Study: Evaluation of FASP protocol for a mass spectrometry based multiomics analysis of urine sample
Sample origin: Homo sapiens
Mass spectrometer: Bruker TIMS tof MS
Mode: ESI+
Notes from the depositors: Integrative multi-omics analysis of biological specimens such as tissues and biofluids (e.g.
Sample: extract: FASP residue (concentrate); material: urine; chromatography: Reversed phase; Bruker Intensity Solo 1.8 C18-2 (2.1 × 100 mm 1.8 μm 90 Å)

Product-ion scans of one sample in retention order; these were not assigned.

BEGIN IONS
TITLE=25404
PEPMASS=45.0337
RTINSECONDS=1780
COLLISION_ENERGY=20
43.0174 999
END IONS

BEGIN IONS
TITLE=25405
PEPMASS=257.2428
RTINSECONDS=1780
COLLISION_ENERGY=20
45.0343 999
48.5177 184
58.3884 184
100.5995 184
136.6504 184
165.6867 184
235.0798 184
END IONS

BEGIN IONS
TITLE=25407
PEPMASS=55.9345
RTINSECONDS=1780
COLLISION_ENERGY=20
55.9335 999
END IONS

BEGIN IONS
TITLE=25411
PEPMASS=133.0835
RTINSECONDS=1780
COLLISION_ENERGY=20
68.3084 999
89.5753 999
97.3534 999
105.9337 999
116.6706 999
END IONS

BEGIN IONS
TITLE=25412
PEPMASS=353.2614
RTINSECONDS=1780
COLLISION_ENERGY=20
54.0329 999
59.0305 779
65.0513 132
111.9604 823
188.8544 617
214.9505 558
327.2039 338
327.3361 470
END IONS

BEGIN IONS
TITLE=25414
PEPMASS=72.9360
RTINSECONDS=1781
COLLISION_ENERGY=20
63.5590 999
68.9059 999
70.7803 999
END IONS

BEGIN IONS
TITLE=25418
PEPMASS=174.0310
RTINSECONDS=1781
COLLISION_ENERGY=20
53.4141 214
55.9332 951
123.4885 214
125.0019 999
145.5796 214
END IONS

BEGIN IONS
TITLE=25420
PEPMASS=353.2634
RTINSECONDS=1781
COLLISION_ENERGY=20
43.0539 471
57.0711 999
93.1021 128
224.0688 128
224.8506 128
254.8589 128
302.2595 128
END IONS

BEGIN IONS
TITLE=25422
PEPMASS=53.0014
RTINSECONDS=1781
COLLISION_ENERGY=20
53.0015 999
END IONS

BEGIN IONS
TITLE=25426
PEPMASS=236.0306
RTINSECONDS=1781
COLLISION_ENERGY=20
46.0697 173
60.9852 999
152.9959 692
157.1054 173
159.9833 788
172.9465 173
226.0353 173
END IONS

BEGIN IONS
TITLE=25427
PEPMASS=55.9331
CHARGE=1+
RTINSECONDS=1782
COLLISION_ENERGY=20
45.1737 140
55.9335 999
END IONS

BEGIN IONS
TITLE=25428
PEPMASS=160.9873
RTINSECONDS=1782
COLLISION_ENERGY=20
93.9959 999
116.9985 999
129.1588 999
139.9163 999
END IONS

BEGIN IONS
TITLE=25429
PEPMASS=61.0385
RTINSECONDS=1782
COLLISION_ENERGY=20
42.6216 999
END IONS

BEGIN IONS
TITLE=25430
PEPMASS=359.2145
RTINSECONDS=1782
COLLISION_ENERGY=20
69.9076 187
129.0696 458
202.9643 479
228.8364 999
299.2941 728
301.1400 791
302.7679 187
322.1693 187
353.0562 187
359.2133 666
END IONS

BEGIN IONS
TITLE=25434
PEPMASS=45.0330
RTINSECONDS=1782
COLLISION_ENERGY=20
40.7054 999
END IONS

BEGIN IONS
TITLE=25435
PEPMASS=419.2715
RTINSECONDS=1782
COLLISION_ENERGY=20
82.0185 65
82.0726 65
84.9364 65
127.9381 246
140.8698 65
210.0519 65
275.1605 65
287.2009 239
304.3315 65
315.8949 65
324.9512 65
339.8459 304
344.7655 65
419.2711 999
END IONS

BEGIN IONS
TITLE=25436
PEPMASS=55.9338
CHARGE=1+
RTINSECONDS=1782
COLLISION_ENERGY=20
55.9336 999
END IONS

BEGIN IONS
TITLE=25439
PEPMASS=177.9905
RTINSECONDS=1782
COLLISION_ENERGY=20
51.0762 999
60.4797 999
84.4966 999
END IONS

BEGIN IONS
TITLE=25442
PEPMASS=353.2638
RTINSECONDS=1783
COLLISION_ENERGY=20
71.0835 999
133.0856 360
227.1279 290
239.0728 90
273.7388 90
280.7997 90
END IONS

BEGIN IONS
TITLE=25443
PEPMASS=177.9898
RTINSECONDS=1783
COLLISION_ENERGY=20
55.9339 999
57.7368 187
57.7476 187
96.5796 187
103.2302 187
130.9999 812
159.8914 187
END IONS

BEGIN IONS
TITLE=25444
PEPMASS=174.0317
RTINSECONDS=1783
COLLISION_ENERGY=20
130.5522 999
END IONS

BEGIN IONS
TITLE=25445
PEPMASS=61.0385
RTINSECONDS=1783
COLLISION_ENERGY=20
53.9738 999
END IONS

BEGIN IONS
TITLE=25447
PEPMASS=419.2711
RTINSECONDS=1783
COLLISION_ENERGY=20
57.0697 999
65.9136 187
191.0401 187
295.7423 187
323.1630 187
350.7917 187
419.2754 728
END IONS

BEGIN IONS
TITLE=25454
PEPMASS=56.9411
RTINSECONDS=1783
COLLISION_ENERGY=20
47.6317 999
END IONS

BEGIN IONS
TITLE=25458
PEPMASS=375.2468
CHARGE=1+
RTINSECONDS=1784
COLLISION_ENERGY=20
122.1265 97
206.8453 118
290.7953 97
375.2478 999
END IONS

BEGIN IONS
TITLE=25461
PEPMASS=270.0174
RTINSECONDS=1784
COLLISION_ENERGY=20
45.0356 773
45.9056 170
57.0697 999
148.9599 641
151.9282 170
180.0794 170
212.1433 698
256.0094 170
END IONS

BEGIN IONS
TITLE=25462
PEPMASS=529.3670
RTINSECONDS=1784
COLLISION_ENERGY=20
51.9267 147
117.9251 147
122.1647 147
136.9354 147
163.1674 147
251.8169 147
257.1927 147
311.1389 147
333.4089 147
341.2898 147
346.8816 999
406.0018 147
461.8109 540
END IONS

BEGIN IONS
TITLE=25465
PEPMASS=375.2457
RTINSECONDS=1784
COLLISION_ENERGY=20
73.0487 35
146.8933 170
164.9150 159
175.8086 35
270.7771 35
282.2607 35
335.9853 35
350.9566 35
375.2461 999
END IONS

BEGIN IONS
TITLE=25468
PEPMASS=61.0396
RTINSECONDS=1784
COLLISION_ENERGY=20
44.0131 999
50.6659 173
END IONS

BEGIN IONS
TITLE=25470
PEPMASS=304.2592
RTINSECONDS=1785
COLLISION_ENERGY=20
44.0505 173
56.9428 730
81.0703 999
145.8471 173
164.9831 557
225.0580 173
245.9208 864
269.8107 173
300.6712 173
END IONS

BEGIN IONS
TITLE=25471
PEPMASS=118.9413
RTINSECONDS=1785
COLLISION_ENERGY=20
56.9406 999
57.1508 237
61.5477 237
77.9981 237
103.4235 237
END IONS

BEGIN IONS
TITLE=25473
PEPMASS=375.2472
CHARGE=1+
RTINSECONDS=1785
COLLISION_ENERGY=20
41.0381 999
111.0609 176
164.8865 176
284.1598 176
END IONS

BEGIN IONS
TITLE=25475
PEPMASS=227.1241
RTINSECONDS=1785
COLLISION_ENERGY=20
45.0330 999
62.4909 79
86.1575 79
100.5900 79
100.7257 79
106.5396 79
139.7713 88
145.4620 79
165.0882 324
END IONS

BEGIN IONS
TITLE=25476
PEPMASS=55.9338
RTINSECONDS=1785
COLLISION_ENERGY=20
42.1438 120
48.1800 120
55.9333 999
END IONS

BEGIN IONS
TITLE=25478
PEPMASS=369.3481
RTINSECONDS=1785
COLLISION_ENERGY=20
45.0323 469
61.0398 999
63.0089 184
68.0564 918
130.1574 184
137.8932 816
161.1277 877
180.0751 184
202.1619 530
227.1287 693
229.1932 550
277.8469 714
312.8829 795
369.3498 184
END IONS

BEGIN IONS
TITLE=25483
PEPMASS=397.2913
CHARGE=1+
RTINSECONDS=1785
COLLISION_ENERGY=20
45.0339 610
45.0393 400
47.9533 95
57.0681 999
104.9879 95
121.0643 579
130.9457 252
181.8385 95
247.2017 273
291.2270 452
306.9201 410
308.9328 273
379.0760 95
386.7463 95
END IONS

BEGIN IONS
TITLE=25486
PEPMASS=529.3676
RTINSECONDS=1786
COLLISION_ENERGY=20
64.8891 264
227.9106 264
243.7615 264
266.7626 264
275.2380 999
291.2350 500
299.0464 264
322.0620 264
380.2734 264
406.8130 264
437.1117 264
467.5328 264
492.7231 264
520.1932 264
END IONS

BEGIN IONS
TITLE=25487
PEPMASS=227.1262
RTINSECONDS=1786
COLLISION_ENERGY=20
45.0337 999
54.0500 82
69.0324 385
83.0667 82
205.9874 183
209.2213 82
END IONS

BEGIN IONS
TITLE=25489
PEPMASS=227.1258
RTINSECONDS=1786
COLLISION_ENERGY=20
57.5722 999
62.6501 999
87.9819 999
88.7206 999
128.6359 999
159.6908 999
END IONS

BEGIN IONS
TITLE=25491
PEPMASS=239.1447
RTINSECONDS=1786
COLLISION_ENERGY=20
45.0333 999
45.0417 176
73.0285 240
79.0564 107
100.9285 57
177.9929 60
220.0173 69
END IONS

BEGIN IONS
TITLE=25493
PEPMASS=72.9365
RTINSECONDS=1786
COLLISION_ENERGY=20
48.8829 999
49.7394 999
53.5612 999
59.1160 999
END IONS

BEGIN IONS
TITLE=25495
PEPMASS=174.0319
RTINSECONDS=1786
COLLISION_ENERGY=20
45.0998 225
46.2363 225
53.0382 999
62.3320 225
118.0481 225
142.9725 225
END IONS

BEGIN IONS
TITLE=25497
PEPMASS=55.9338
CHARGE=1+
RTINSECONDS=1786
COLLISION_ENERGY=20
51.5649 62
55.9332 999
END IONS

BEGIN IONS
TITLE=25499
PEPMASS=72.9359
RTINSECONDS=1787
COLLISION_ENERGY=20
53.4233 100
55.9337 999
END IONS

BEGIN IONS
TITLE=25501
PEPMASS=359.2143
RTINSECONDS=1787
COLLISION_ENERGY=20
43.0535 999
69.0701 490
181.9911 164
237.9440 527
340.3902 164
342.6849 164
END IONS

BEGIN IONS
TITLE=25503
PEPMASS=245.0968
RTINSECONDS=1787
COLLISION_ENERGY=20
42.0419 999
69.9681 225
82.9378 225
124.0656 225
END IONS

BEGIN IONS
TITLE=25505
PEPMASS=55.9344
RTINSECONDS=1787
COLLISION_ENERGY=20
41.2022 52
42.0110 293
55.9334 999
END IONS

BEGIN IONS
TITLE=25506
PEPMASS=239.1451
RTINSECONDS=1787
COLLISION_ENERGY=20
45.0333 999
70.9578 189
124.8511 85
124.9653 349
133.1474 85
142.1749 85
221.1867 85
END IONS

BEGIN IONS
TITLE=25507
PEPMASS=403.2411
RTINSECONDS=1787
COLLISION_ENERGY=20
92.8747 69
239.9095 69
312.2928 313
387.0555 69
403.2401 999
END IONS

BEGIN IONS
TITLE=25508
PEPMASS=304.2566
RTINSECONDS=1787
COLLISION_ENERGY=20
49.5533 184
67.0543 999
68.4526 184
73.1401 184
89.6110 184
91.0532 347
203.5606 184
246.4633 184
291.4335 184
END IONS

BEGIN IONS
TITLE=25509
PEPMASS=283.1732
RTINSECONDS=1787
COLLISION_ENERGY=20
45.0340 999
49.5268 96
59.0472 298
133.0837 266
136.8140 96
142.7752 96
177.1097 330
242.8201 96
264.5672 96
270.1981 96
END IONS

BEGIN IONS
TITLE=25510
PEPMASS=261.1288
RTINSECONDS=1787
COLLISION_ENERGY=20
43.0176 845
69.0341 999
199.9711 369
224.0494 784
259.0790 138
261.1276 753
END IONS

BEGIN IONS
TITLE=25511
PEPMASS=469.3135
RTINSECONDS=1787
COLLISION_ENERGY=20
45.0327 999
73.0270 228
85.1015 186
179.0304 160
267.7853 47
281.8297 171
291.2373 155
292.0724 47
315.1749 186
328.9730 155
332.1588 47
408.9849 160
END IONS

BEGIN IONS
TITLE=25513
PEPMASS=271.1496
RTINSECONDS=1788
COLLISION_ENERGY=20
43.0168 725
43.0559 470
45.0325 999
67.0543 920
122.1052 450
125.9442 920
132.9012 862
134.0721 979
152.1693 235
152.9316 725
184.9613 999
211.1483 646
212.9988 509
254.2498 548
END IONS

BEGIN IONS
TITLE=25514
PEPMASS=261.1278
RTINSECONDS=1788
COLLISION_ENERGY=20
140.9633 606
141.9566 214
146.9805 999
173.9695 696
193.8767 678
END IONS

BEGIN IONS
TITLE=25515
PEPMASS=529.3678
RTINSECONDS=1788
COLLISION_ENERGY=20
133.0860 999
164.1688 180
291.2243 859
299.2122 180
360.2750 180
403.2226 999
END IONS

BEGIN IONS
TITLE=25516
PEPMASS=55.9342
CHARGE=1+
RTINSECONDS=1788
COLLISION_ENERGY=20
49.7305 98
55.9342 999
END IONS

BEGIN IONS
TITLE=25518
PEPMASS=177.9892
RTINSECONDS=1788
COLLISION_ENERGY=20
56.9639 999
57.0341 433
80.0547 100
124.8511 100
133.0313 100
155.0041 477
158.8913 100
END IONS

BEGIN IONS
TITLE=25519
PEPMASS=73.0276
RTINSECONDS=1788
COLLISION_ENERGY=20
40.9042 132
55.9350 999
70.4422 132
71.4483 132
END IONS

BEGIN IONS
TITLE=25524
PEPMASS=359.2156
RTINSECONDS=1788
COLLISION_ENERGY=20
100.9340 204
184.9420 999
220.1757 204
254.9392 204
345.8520 204
359.2137 500
END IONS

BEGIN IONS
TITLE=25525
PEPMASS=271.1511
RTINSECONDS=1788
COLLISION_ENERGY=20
43.0538 980
109.0986 999
123.1153 574
149.9879 740
165.1813 166
END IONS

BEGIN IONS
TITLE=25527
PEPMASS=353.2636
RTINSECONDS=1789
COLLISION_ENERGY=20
67.9140 176
72.0914 999
81.8706 176
265.8287 685
316.0989 176
318.2402 176
329.9683 313
END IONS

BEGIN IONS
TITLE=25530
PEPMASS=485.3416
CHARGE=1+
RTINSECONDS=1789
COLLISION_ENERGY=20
43.0545 759
46.0359 870
58.0739 999
72.0863 333
207.1644 166
209.1163 980
228.2382 166
359.6905 166
389.8650 555
425.1773 647
443.2351 166
474.3271 166
END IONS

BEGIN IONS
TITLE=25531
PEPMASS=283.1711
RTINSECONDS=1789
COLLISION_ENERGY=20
45.0327 999
46.0365 978
55.0539 213
55.9344 531
57.0699 276
66.1793 96
68.3811 96
77.0388 351
78.7690 96
81.0421 96
84.0911 393
97.0993 117
100.0749 457
100.0887 170
END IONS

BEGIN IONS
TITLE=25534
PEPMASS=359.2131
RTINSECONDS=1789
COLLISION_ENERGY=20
45.0332 999
81.0167 170
137.9451 170
194.9116 886
251.0991 170
301.1947 170
350.6857 170
353.7416 170
END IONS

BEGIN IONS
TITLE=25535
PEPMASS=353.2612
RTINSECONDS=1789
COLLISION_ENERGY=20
43.0534 859
45.0343 879
46.0673 999
119.9546 180
END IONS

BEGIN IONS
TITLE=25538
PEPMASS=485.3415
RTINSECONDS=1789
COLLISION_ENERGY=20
134.0901 494
165.0901 999
221.8534 431
256.1452 95
383.0031 95
394.9994 95
401.1268 95
427.1523 263
427.3055 189
429.5148 95
462.0503 95
END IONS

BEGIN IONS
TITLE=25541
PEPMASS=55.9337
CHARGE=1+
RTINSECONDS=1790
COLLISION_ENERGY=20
55.9337 999
END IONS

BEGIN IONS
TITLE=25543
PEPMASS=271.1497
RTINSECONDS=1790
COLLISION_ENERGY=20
44.2928 257
46.9680 257
52.9808 257
77.6570 257
89.1534 257
97.7695 257
178.4842 257
254.2666 999
END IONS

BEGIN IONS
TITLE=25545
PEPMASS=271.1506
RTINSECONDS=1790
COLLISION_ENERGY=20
45.0328 999
134.8905 695
146.8187 130
194.9379 478
END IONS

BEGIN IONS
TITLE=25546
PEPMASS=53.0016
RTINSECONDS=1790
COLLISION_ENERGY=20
45.5845 243
53.0014 999
END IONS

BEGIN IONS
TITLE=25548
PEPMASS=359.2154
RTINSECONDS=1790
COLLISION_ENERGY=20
56.8991 191
58.8939 191
113.8778 191
165.1222 850
172.8617 872
232.2017 191
240.8965 999
260.9094 701
END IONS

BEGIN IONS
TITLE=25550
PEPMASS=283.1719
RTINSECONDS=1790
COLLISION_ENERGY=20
42.9300 134
45.0332 999
55.9356 328
57.0678 850
63.7596 134
69.0379 447
69.0689 522
69.5166 134
71.0860 775
92.8414 134
102.9972 134
153.0014 328
199.6730 134
END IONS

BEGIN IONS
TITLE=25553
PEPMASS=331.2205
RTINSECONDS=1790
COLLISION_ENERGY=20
41.0380 571
43.0545 744
45.0323 591
57.0683 999
72.9373 347
130.9784 326
165.9340 336
174.7869 92
178.0057 92
288.0272 357
288.0575 265
297.0764 581
331.2234 377
END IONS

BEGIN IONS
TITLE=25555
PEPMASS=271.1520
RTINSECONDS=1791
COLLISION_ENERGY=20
58.9156 215
136.9612 862
154.9769 881
174.0069 999
187.8622 901
234.1507 627
END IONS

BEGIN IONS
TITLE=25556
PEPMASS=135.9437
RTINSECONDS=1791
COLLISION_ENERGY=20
72.9386 999
109.3482 237
123.4955 237
132.8827 237
END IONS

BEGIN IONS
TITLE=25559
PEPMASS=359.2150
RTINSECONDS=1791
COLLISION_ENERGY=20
41.0520 648
68.9020 135
99.0230 122
148.0074 459
263.0330 122
359.2186 999
END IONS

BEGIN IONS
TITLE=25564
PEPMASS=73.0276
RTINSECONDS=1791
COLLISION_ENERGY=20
43.8442 243
45.0344 999
52.3057 243
53.8284 243
68.5138 243
END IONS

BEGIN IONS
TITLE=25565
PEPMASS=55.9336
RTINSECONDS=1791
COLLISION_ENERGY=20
45.5739 145
46.0398 145
55.9348 999
END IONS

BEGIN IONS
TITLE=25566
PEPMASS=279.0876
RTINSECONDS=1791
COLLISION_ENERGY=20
53.0369 583
56.9413 785
59.0489 999
60.0500 500
72.9412 476
114.9854 809
117.9320 654
128.9370 488
149.0223 511
153.0677 571
158.9010 547
161.9847 523
172.0079 488
218.9345 690
END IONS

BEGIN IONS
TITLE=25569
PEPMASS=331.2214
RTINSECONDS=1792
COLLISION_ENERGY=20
43.0534 999
55.9384 390
83.0866 749
130.9772 190
160.9087 669
166.9311 420
167.9292 400
170.0018 599
210.0023 320
219.9000 390
241.9539 729
254.9541 250
313.2769 300
331.2173 320
END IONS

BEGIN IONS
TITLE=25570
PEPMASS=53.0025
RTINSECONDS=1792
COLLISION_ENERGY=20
48.5998 180
53.0012 999
END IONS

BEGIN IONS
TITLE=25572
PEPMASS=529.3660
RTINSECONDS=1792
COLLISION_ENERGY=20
167.1064 999
185.9520 257
310.2136 257
422.9924 257
442.3221 970
486.3687 771
514.3417 856
END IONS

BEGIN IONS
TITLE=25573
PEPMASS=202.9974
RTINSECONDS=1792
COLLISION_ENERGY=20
43.0178 999
74.3793 214
97.3876 214
111.6746 214
133.3651 214
151.8430 214
178.5472 214
END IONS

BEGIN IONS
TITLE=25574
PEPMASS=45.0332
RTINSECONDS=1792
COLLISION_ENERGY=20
40.8419 999
END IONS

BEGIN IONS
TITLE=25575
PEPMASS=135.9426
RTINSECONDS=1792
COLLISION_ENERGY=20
55.8395 899
57.0973 999
79.9479 899
89.3345 899
END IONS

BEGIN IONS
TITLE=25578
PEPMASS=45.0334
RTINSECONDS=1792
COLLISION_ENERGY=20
42.4545 999
END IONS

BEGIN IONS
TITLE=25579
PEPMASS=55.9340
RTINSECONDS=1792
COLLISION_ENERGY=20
53.9669 321
55.9336 999
END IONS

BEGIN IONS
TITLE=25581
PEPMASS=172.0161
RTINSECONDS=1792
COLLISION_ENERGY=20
45.9546 999
65.5873 999
77.2323 999
81.5268 999
85.3280 999
116.4686 999
133.0894 999
151.7442 999
167.9521 999
END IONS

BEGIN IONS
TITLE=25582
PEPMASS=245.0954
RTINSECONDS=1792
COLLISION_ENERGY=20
57.0709 893
71.0833 744
127.0187 999
139.1180 191
185.9948 191
190.0920 191
END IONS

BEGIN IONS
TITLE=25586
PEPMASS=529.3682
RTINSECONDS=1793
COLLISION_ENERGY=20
45.0330 999
59.0798 82
102.8872 82
137.0384 82
165.0884 586
214.1538 82
219.0065 82
292.2068 82
298.1691 82
355.1087 82
357.8775 202
359.2012 302
446.9695 192
END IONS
